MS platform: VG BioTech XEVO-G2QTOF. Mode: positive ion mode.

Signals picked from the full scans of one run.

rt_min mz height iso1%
4.29 628.179 8.4e2 -
4.29 610.168 7.8e2 -
4.29 858.377 6.8e2 -
4.29 503.247 5.6e2 -
4.29 724.295 9.3e2 -
4.29 610.176 7.0e2 37
4.29 741.406 4.9e2 -
4.29 723.305 1.0e3 -
4.29 225.146 8.4e2 -
4.29 236.147 8.0e2 -
4.29 628.194 6.4e2 -
4.29 225.150 9.1e2 -
4.30 499.144 7.1e2 -
4.30 236.142 8.4e2 -
4.30 529.206 7.1e2 -
4.30 494.186 1.0e3 -
4.30 637.156 6.9e2 -
4.30 672.276 5.1e2 -
4.30 465.193 4.6e2 -
4.31 628.181 9.9e2 -
4.31 254.153 1.4e3 -
4.31 225.149 8.4e2 -
4.31 177.054 6.6e2 -
4.31 620.219 9.1e2 -
4.31 664.211 8.0e2 -
4.31 786.210 6.2e2 -
4.31 303.125 5.4e2 -
4.32 637.161 1.0e3 -
4.32 205.086 8.7e2 -
4.32 723.290 1.3e3 31
4.32 636.258 5.8e2 -
4.32 484.212 1.3e3 -
4.32 303.050 5.5e2 -
4.32 668.234 1.4e3 -
4.32 786.196 7.2e2 -
4.33 649.224 5.6e2 -
4.33 376.282 4.7e2 -
4.33 291.089 7.7e2 -
4.33 636.241 6.2e2 52
4.33 485.214 5.2e2 -
4.33 376.287 5.0e2 -
4.33 620.225 1.0e3 -
4.33 205.082 6.3e2 -
4.34 620.217 9.5e2 -
4.34 265.109 1.0e3 -
4.34 786.208 5.5e2 -
4.34 459.166 5.1e2 -
4.34 724.233 4.9e2 -
4.34 673.258 6.9e2 -
4.34 817.208 4.9e2 -
4.35 566.158 6.1e2 -
4.35 111.022 4.7e2 -
4.35 163.037 7.9e2 -
4.35 649.209 7.0e2 -
4.35 620.238 5.6e2 -
4.35 579.384 6.9e2 -
4.35 401.171 6.5e2 -
4.36 416.279 4.6e2 -
4.36 210.157 9.7e2 -
4.36 652.252 5.5e2 -
4.36 649.222 8.1e2 -
4.36 134.104 5.8e2 -
4.36 251.138 4.8e2 -
4.37 416.264 8.9e2 -
4.37 288.060 4.9e2 -
4.37 149.132 6.7e2 -
4.37 565.169 6.4e2 -
4.37 137.096 1.4e3 19
4.37 303.053 5.8e2 -
4.37 705.224 5.6e2 -
4.37 173.133 4.8e2 -
4.37 409.160 1.0e3 -
4.37 314.138 6.2e2 23
4.37 551.105 4.7e2 -
4.38 405.130 1.0e3 -
4.38 163.039 7.6e2 -
4.38 372.213 6.3e2 -
4.38 535.220 4.6e2 -
4.38 621.206 4.9e2 -
4.38 303.049 7.3e2 -
4.38 314.142 6.3e2 -
4.38 500.187 5.0e2 -
4.39 337.137 5.0e2 -
4.39 573.192 6.1e2 -
4.39 314.134 5.5e2 -
4.39 576.274 8.7e2 -
4.39 666.231 1.0e3 -
4.39 591.203 7.2e2 -
4.40 595.152 7.5e2 -
4.40 375.241 9.6e2 -
4.40 314.144 7.0e2 -
4.40 723.289 6.6e2 -
4.40 662.249 5.0e2 -
4.40 578.273 7.9e2 25
4.40 705.245 4.9e2 -
4.40 319.122 4.7e2 -
4.41 409.157 6.0e2 -
4.41 706.199 5.5e2 -
4.41 375.235 9.3e2 -
4.41 787.223 1.0e3 -
